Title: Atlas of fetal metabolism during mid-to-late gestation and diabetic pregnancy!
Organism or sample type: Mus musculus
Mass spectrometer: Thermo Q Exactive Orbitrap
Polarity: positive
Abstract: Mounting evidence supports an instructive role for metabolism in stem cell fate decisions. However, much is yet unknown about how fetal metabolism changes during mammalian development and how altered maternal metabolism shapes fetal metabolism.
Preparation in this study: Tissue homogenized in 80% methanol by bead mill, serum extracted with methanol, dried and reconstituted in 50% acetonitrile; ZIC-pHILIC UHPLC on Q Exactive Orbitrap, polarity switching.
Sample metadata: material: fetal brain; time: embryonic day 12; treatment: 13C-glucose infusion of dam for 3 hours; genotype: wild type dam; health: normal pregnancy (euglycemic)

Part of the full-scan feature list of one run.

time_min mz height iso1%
4.75 236.0719 5.5e4 -
4.80 132.1074 1.6e5 -
4.80 323.2072 1.3e5 -
4.80 392.1468 1.1e5 -
4.80 164.0912 8.7e4 -
4.80 118.1082 8.3e4 -
4.80 118.1123 7.4e4 -
4.80 118.0176 6.0e4 -
4.80 338.1366 5.3e4 -
4.80 445.1629 5.1e4 -
4.80 414.1288 3.7e4 -
4.85 288.1907 7.9e4 -
4.85 209.0680 7.7e4 -
4.85 155.0445 4.8e4 -
4.90 269.0868 6.5e4 -
4.90 257.0731 3.9e4 -
4.90 154.0715 3.5e4 -
4.95 104.0529 2.1e5 -
4.95 150.0784 1.7e5 -
4.95 176.1388 1.6e5 -
4.95 243.0522 1.5e5 -
4.95 151.0547 6.3e4 -
5.00 150.0087 1.3e5 -
5.00 150.0764 1.3e5 -
5.00 150.0363 1.2e5 -
5.00 118.1238 1.1e5 -
5.00 252.1617 7.9e4 -
5.00 119.0158 6.5e4 -
5.00 121.0935 6.1e4 -
5.00 227.0630 4.9e4 -
5.00 388.1886 4.7e4 -
5.00 136.0421 4.5e4 -
5.00 362.1480 4.5e4 -
5.00 205.0863 4.4e4 -
5.00 268.1029 4.0e4 -
5.00 249.0600 3.9e4 -
5.00 406.1802 2.9e4 -
5.06 146.0596 1.5e5 -
5.06 176.1276 1.4e5 -
5.06 114.0548 5.5e4 -
5.06 132.0806 4.4e4 -
5.06 375.2007 4.3e4 -
5.06 170.0594 3.9e4 -
5.06 252.1178 2.8e4 -
5.11 213.1225 2.1e5 -
5.11 144.0803 9.0e4 -
5.11 159.0911 5.1e4 -
5.11 102.0547 4.0e4 -
5.11 205.1736 3.9e4 -
5.11 182.0476 3.7e4 -
5.11 339.0573 2.9e4 -
5.11 405.1964 2.0e4 -
5.16 184.0710 1.5e5 -
5.16 350.1017 1.3e5 -
5.16 167.0889 9.0e4 -
5.16 205.0813 7.0e4 -
5.16 456.1018 3.4e4 -
5.16 380.1896 2.7e4 -
5.16 420.1955 2.5e4 -
5.21 405.1405 1.7e5 -
5.21 261.1434 1.7e5 -
5.21 434.1202 1.4e5 -
5.21 332.1454 1.1e5 -
5.21 139.0496 1.1e5 -
5.21 245.0152 7.2e4 -
5.21 245.1599 6.1e4 -
5.21 147.0759 5.2e4 -
5.21 258.1075 4.9e4 -
5.21 301.0101 4.0e4 -
5.21 279.0284 3.5e4 -
5.21 199.0629 2.8e4 -
5.21 142.0858 2.6e4 -
5.21 443.2265 2.5e4 -
5.21 104.0586 2.2e4 -
5.21 322.0509 2.2e4 -
5.21 308.0897 1.7e4 -
5.21 180.1013 1.7e4 -
5.27 295.1277 1.7e5 17
5.27 304.1142 1.2e5 -
5.27 218.0780 1.2e5 -
5.27 212.0582 1.0e5 -
5.27 162.1119 8.8e4 -
5.27 423.0772 8.0e4 -
5.27 401.0954 5.5e4 -
5.27 327.0066 5.1e4 -
5.27 342.2008 4.7e4 -
5.27 257.1484 3.8e4 -
5.27 239.0071 3.4e4 -
5.27 144.0651 3.0e4 -
5.27 445.0591 2.9e4 -
5.27 191.1101 2.9e4 -
5.27 371.1562 2.7e4 -
5.27 246.1327 2.7e4 -
5.27 186.1231 2.6e4 -
5.27 538.0932 2.2e4 -
5.27 197.0573 1.5e4 -
5.27 232.0931 1.3e4 -
5.27 262.1639 1.3e4 -
5.27 155.1062 1.3e4 -
5.32 194.0476 1.5e5 -
